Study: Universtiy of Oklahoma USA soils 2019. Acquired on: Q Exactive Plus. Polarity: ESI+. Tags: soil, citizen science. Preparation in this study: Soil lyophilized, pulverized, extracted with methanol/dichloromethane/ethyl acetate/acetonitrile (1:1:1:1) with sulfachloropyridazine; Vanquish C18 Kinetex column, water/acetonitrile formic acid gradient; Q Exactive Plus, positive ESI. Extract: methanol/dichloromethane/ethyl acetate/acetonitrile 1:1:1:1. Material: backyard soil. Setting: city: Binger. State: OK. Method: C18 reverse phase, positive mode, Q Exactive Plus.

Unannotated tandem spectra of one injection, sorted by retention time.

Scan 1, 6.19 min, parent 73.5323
56.050:999,57.034:217,56.058:129,71.626:125

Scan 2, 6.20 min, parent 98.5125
56.965:999,57.045:34

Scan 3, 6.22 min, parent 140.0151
74.097:999,56.966:361,114.089:79,116.972:66

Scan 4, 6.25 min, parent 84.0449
84.045:999,56.050:212

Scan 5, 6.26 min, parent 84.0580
84.056:999,56.050:688,72.081:26,70.926:26,
75.026:24

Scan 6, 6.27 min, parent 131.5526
122.019:999,86.097:767,99.004:548,97.008:128,
78.998:77,60.987:54,69.071:47,80.993:26,
104.009:23,120.024:21

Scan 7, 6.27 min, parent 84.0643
56.050:999,54.059:39

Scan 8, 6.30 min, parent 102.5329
56.965:999,79.018:404,88.023:173,70.013:106

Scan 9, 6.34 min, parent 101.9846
56.965:999,79.018:442,88.024:232,70.013:145

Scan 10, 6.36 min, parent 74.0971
74.097:999,56.050:122,57.034:62,57.071:17

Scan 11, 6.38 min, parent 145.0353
122.019:999,145.035:245,121.966:224,97.008:132,
62.930:97,78.998:65,140.030:36,60.987:35,
104.009:34,84.960:33,120.024:30

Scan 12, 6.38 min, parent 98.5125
56.965:999

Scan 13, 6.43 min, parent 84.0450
84.045:999,56.050:225,53.063:10

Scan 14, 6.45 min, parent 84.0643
56.050:999

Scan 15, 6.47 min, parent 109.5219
87.004:999,77.999:129,96.010:123,90.948:40,
69.045:38,72.938:36,86.007:36,98.014:26

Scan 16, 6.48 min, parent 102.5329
56.965:999,79.018:422,88.024:236,70.013:95

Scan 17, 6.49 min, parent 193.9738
135.044:999,58.066:260,107.049:176,170.957:29,
176.070:27

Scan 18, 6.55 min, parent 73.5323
56.050:999,57.034:334,69.610:144

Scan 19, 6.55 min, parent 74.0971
74.097:999,56.050:155,57.034:84,57.045:11,
67.003:8

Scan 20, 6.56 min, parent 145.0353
122.019:999,121.966:276,145.035:233,97.008:149,
62.930:111,78.998:62,84.960:39,60.987:39,
104.009:35,103.956:34,120.024:26,140.030:24

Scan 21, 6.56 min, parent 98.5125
56.965:999,57.045:28,70.066:22

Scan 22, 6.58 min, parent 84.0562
84.056:999,56.050:686

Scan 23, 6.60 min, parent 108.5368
86.007:999,67.055:197,56.965:151,79.018:116

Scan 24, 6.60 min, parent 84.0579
84.056:999,56.050:668,77.102:37

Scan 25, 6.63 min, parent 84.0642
56.050:999,61.889:47

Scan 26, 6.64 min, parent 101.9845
56.965:999,79.018:544,88.023:248,70.013:146

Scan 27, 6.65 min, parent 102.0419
56.965:999,79.018:446,88.024:270,70.013:134

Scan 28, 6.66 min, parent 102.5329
56.966:999,79.018:423,88.024:170,70.013:93

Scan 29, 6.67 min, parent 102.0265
56.965:999,79.018:462,88.024:237,70.013:118

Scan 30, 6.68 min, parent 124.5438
83.061:999,107.061:317,84.056:190,84.045:171

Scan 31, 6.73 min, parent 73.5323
56.050:999,57.034:246,57.859:124

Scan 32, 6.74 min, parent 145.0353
122.019:999,121.966:324,145.035:226,62.930:169,
97.008:115,78.997:58,103.956:41,60.987:35,
104.009:34,84.960:33

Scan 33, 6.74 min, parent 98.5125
56.965:999,57.045:67,70.066:30

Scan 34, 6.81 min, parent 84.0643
56.050:999

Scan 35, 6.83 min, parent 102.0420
56.965:999,79.018:449,88.024:183,70.013:86

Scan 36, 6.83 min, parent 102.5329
56.965:999,79.018:431,88.024:175,70.013:128

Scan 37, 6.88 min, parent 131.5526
86.097:999,122.019:704,99.004:381,97.008:85,
69.070:43,104.009:32,78.998:30,120.024:29,
80.993:26

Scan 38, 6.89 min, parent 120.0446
102.092:999,58.066:76

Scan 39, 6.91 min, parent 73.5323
56.050:999,57.034:289,57.997:156,50.983:127

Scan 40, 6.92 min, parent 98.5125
56.965:999,57.045:38,70.066:31

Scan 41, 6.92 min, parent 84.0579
84.056:999,56.050:624

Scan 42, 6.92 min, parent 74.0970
74.097:999,56.050:137,57.034:45

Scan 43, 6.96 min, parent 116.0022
70.066:999,88.076:57,60.045:57,74.024:50

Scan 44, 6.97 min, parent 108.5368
86.007:999,67.055:181,77.002:136,81.071:101

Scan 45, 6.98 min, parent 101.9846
56.965:999,79.018:441,88.024:206,70.013:170

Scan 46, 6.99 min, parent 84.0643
56.050:999,73.074:60

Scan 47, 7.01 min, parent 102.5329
56.965:999,79.018:377,88.023:152,70.013:100

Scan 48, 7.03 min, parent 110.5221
87.004:999,88.005:224,97.010:148,77.999:136,
96.010:129,88.023:100,56.965:86,72.938:76,
69.045:64,99.014:63,90.948:47,97.029:44,
60.045:44,79.018:38

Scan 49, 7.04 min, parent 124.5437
83.061:999,107.060:268,84.056:217,84.045:108

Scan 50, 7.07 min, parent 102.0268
56.965:999,79.018:451,88.024:203,70.013:140

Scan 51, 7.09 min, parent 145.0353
122.019:999,121.966:804,62.930:289,145.035:261,
97.008:135,103.956:89,78.997:80,84.960:60,
140.030:32,60.987:27,104.009:26
